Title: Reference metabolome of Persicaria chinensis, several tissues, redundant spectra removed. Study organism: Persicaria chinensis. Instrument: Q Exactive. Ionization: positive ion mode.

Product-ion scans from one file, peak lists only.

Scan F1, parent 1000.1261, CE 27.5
81.0342  4580 / 109.0288  2430 / 127.0392  410 / 133.0284  460 / 153.0184  620 / 161.0233  610 / 163.0389  1260 / 179.0341  380 / 189.0182  1479 / 191.0339  1470 / 201.0185  430 / 207.0289  1360 / 217.0132  2571 / 218.0212  490 / 219.0288  1970 / 221.0082  540 / 235.0237  3630 / 245.0081  2710 / 247.0237  1410 / 249.0394  440 / 263.0188  1350 / 273.0029  2859 / 274.0099  490 / 275.0184  1500 / 277.0341  600 / 291.0133  700 / 300.9980  1100 / 305.0294  450 / 319.0081  2090 / 333.0244  700 / 337.0188  8301 / 351.0346  2410 / 781.0507  1810 / 795.0676  620 / 813.0771  10000 / 814.0807  1090

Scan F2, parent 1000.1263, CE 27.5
81.0342  5269 / 109.0289  3020 / 133.0288  470 / 153.0184  890 / 161.0232  680 / 163.0392  1420 / 179.0340  470 / 189.0182  1790 / 191.0340  1750 / 201.0181  530 / 207.0290  1750 / 217.0132  2881 / 218.0211  700 / 219.0289  2859 / 221.0083  610 / 235.0237  4109 / 245.0082  2849 / 247.0237  1639 / 249.0394  470 / 263.0186  1520 / 273.0033  3159 / 274.0093  490 / 275.0187  1510 / 277.0343  720 / 291.0138  950 / 300.9978  1110 / 305.0294  460 / 319.0085  2090 / 333.0243  780 / 337.0190  8818 / 338.0231  460 / 351.0348  2710 / 781.0515  2220 / 795.0671  850 / 813.0777  10000 / 814.0813  1150

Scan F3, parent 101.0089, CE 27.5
55.0551  1493 / 56.0504  5771 / 60.0452  2040 / 74.0243  1493 / 74.0610  2388 / 84.0813  5571 / 97.0079  1642 / 101.0088  10000

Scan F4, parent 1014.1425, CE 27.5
81.0342  4951 / 85.0291  520 / 109.0288  2600 / 153.0183  670 / 161.0233  600 / 163.0392  1040 / 189.0182  1429 / 191.0341  1320 / 207.0287  1190 / 217.0133  2590 / 218.0208  1370 / 219.0290  1940 / 221.0089  470 / 235.0238  3589 / 245.0082  2209 / 247.0238  1120 / 249.0398  1020 / 261.0400  640 / 262.0109  480 / 263.0188  1160 / 273.0031  2440 / 274.0107  1010 / 275.0185  990 / 277.0341  1281 / 287.0196  500 / 289.0340  910 / 291.0133  550 / 300.9986  850 / 305.0295  920 / 319.0086  2000 / 333.0241  1390 / 351.0346  10000 / 795.0663  2791 / 809.0812  1060 / 827.0933  8379 / 828.0944  810

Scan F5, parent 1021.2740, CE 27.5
91.0548  690 / 117.0341  80 / 119.0495  1040 / 145.0285  150 / 147.0441  2910 / 148.0476  90 / 149.0210  110 / 169.0262  780 / 177.0547  120 / 187.0367  350 / 313.0681  880 / 331.0793  70 / 333.0732  120 / 459.1048  120 / 623.1537  200 / 641.1628  470 / 1021.2731  10000

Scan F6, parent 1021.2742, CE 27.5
91.0548  690 / 101.0304  100 / 119.0496  1020 / 147.0441  3889 / 148.0475  170 / 169.0261  970 / 187.0378  290 / 313.0684  790 / 333.0753  230 / 459.1049  270 / 477.1144  140 / 623.1546  500 / 641.1632  2639 / 642.1708  160 / 683.1735  4231 / 684.1785  270 / 1021.2735  10000

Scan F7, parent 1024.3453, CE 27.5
91.0549  950 / 109.0288  230 / 117.0339  230 / 119.0495  1940 / 145.0285  640 / 147.0442  10000 / 148.0475  280 / 177.0547  630 / 273.0759  730 / 455.1339  700

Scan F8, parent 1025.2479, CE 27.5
147.0446  160 / 175.9397  50 / 215.7769  50 / 289.2089  50 / 527.1558  60 / 569.8826  70 / 610.9787  50 / 687.1474  2330 / 688.0413  60 / 688.1497  260 / 945.7203  60 / 1025.2468  10000

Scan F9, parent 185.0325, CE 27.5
69.8998  10000 / 87.1004  7451 / 124.9993  3950

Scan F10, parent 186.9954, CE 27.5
70.0123  250 / 104.9928  10000

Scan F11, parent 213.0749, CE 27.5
57.0213  1379 / 85.0753  1591 / 147.8193  1440 / 196.0480  10000 / 213.0750  6992

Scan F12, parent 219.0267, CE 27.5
69.7156  10000 / 69.7192  5059 / 79.2655  2859 / 98.9093  3289 / 128.2555  3020 / 191.0623  3340 / 219.0258  3650

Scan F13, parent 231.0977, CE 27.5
70.0659  10000 / 231.0976  1080

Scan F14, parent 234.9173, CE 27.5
69.0573  1060 / 136.9403  10000

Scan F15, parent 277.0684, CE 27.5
231.0294  3735 / 259.0246  6534 / 277.0692  10000

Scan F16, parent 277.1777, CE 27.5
55.0551  110 / 67.0552  150 / 67.9138  90 / 69.0708  180 / 70.0873  310 / 79.0548  120 / 81.0707  230 / 91.0547  100 / 93.0706  190 / 95.0496  90 / 95.0862  110 / 98.0925  110 / 105.0710  140 / 107.0857  130 / 109.1016  130 / 121.1008  140 / 135.0805  120 / 135.1173  160 / 151.0759  90 / 161.0331  90 / 165.0368  130 / 189.0690  110 / 193.8232  90 / 206.0731  120 / 207.1358  170 / 234.0679  290 / 249.0912  160 / 262.0605  110 / 277.1776  10000

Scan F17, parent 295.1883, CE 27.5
55.0550  70 / 67.0551  100 / 69.0342  180 / 73.0293  90 / 79.0547  50 / 81.0342  100 / 81.0705  140 / 83.0500  100 / 85.0291  120 / 87.0447  50 / 88.0399  60 / 91.0547  50 / 93.0703  110 / 94.0656  50 / 95.0495  70 / 95.0861  80 / 97.0289  170 / 99.0444  60 / 105.0704  70 / 107.0859  110 / 109.0291  60 / 109.0654  60 / 109.1018  60 / 111.0803  50 / 115.0393  100 / 118.9976  50 / 121.0651  60 / 121.1013  90 / 133.0502  60 / 133.1012  60 / 145.0494  60 / 146.0603  120 / 147.0803  70 / 151.0389  90 / 265.1783  130 / 295.1878  10000

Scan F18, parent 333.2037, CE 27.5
234.7755  50 / 239.8706  50 / 263.1272  50 / 264.1346  50 / 333.2037  10000

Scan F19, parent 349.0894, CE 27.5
57.6189  250 / 59.0676  270 / 69.9183  890 / 98.2277  320 / 212.3076  300 / 349.0896  10000

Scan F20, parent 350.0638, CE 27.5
64.9709  280 / 70.0659  480 / 70.0787  290 / 84.0814  310 / 87.0529  350 / 93.0705  410 / 120.0818  300 / 121.0653  1020 / 147.0438  480 / 153.0553  550 / 214.1309  310 / 350.0634  10000

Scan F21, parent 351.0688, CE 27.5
55.0020  370 / 63.9016  430 / 68.0957  380 / 351.0690  10000

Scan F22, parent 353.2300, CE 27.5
91.0548  80 / 121.0649  80 / 221.2032  50 / 222.0674  50 / 250.0626  60 / 261.0919  50 / 265.0850  80 / 267.0658  50 / 289.0845  60 / 293.0813  110 / 310.0850  60 / 321.0757  60 / 321.1107  80 / 325.1090  80 / 335.2172  50 / 353.2299  10000

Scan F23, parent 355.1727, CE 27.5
81.0707  50 / 120.0810  50 / 201.0550  70 / 323.0943  50 / 355.1728  10000

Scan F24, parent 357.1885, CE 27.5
91.0549  70 / 357.1884  10000

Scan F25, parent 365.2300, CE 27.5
54.9297  110 / 59.0500  340 / 67.0550  170 / 81.0707  130 / 91.0552  170 / 95.0863  130 / 105.0712  120 / 106.9137  100 / 109.1017  100 / 122.0714  170 / 185.7832  100 / 318.2375  120 / 365.2299  10000

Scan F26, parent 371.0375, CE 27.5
65.0515  6690 / 70.0659  8874 / 84.0816  10000 / 210.0591  7958

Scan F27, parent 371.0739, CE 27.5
80.0070  1530 / 83.8754  1870 / 94.9303  1870 / 371.0733  10000

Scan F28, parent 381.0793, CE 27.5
178.1382  430 / 193.2299  430 / 262.0778  420 / 318.8367  380 / 381.0795  10000

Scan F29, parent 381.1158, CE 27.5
69.4883  170 / 381.1157  10000

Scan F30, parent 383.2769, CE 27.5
55.0551  50 / 67.0549  120 / 79.0548  70 / 81.0341  60 / 81.0707  100 / 93.0703  60 / 105.0704  100 / 109.1015  70 / 133.1012  60 / 145.1012  50 / 182.1537  50 / 295.2363  60 / 353.2659  60 / 383.2768  10000

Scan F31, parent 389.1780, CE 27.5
70.0660  50 / 70.9806  60 / 84.0451  100 / 84.0814  110 / 85.0292  80 / 86.0972  100 / 109.0288  50 / 130.0654  50 / 135.0444  50 / 163.0391  100 / 203.0529  110 / 209.1154  80 / 227.1267  90 / 273.0957  120 / 359.1679  60 / 371.1699  80 / 389.1782  10000

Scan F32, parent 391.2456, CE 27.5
70.0659  70 / 149.0236  260 / 317.2073  60 / 391.2455  10000

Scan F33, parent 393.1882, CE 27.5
120.0814  60 / 393.1883  10000

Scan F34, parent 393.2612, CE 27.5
57.0708  60 / 81.0710  50 / 393.2610  10000

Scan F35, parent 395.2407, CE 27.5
233.1533  50 / 365.2303  150 / 395.2407  10000

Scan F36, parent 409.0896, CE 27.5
95.0963  530 / 118.9508  540 / 122.9048  640 / 323.0812  1070 / 409.0899  10000

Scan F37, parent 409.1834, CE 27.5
409.1832  10000

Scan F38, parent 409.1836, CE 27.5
69.3849  140 / 100.1129  50 / 247.1324  90 / 409.1829  10000

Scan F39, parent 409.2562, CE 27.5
69.4381  130 / 409.2560  10000

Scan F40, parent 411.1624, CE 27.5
70.0659  50 / 249.1109  140 / 411.1624  10000
